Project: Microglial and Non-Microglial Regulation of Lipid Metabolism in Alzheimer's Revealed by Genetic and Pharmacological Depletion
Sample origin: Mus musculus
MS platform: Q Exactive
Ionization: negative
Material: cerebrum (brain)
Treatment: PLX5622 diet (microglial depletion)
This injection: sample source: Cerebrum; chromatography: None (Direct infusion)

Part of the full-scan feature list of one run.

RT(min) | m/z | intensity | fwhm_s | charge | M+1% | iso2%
2.81 | 888.848 | 1.5e4 | 5 | - | - | -
2.82 | 765.524 | 2.2e4 | 7 | - | - | -
2.82 | 752.006 | 1.6e4 | 4 | - | - | -
2.84 | 785.489 | 2.4e4 | 6 | - | - | -
2.84 | 830.590 | 1.7e4 | 7 | - | - | -
2.84 | 607.456 | 1.3e4 | 4 | - | - | -
2.85 | 578.273 | 4.7e4 | 3 | - | - | -
2.85 | 938.830 | 3.8e4 | 22 | - | - | -
2.85 | 967.085 | 1.7e4 | 3 | - | - | -
2.85 | 822.525 | 1.5e4 | 3 | - | - | -
2.85 | 613.952 | 1.3e4 | 4 | - | - | -
2.89 | 769.500 | 6.2e4 | 16 | - | - | -
2.89 | 711.475 | 3.0e4 | 12 | - | - | -
2.89 | 621.450 | 2.5e4 | 4 | - | - | -
2.89 | 813.732 | 2.5e4 | 5 | - | - | -
2.89 | 950.920 | 2.2e4 | 4 | - | - | -
2.89 | 809.612 | 2.2e4 | 5 | - | - | -
2.89 | 605.455 | 2.1e4 | 8 | - | - | -
2.89 | 796.986 | 1.9e4 | 5 | - | - | -
2.89 | 976.926 | 1.9e4 | 13 | - | - | -
2.89 | 929.133 | 1.9e4 | 9 | - | - | -
2.89 | 660.953 | 1.8e4 | 16 | - | - | -
2.89 | 861.892 | 1.7e4 | 4 | - | - | -
2.89 | 668.961 | 1.7e4 | 11 | - | - | -
2.89 | 918.489 | 1.5e4 | 5 | - | - | -
2.90 | 763.508 | 5.6e4 | 19 | - | - | -
2.90 | 787.852 | 4.9e4 | 22 | - | - | -
2.90 | 727.545 | 3.1e4 | 16 | - | - | -
2.90 | 700.525 | 3.0e4 | 5 | - | - | -
2.90 | 807.548 | 2.5e4 | 12 | - | - | -
2.90 | 914.529 | 2.4e4 | 5 | - | - | -
2.90 | 584.416 | 2.1e4 | 4 | - | - | -
2.90 | 694.682 | 2.0e4 | 4 | - | - | -
2.90 | 857.928 | 2.2e4 | 13 | - | - | -
2.90 | 708.944 | 1.9e4 | 4 | - | - | -
2.90 | 703.516 | 1.9e4 | 10 | - | - | -
2.90 | 902.932 | 1.8e4 | 8 | - | - | -
2.91 | 826.548 | 2.0e4 | 16 | - | - | -
2.92 | 759.464 | 4.4e4 | 9 | - | - | -
2.92 | 678.402 | 3.2e4 | 8 | - | - | -
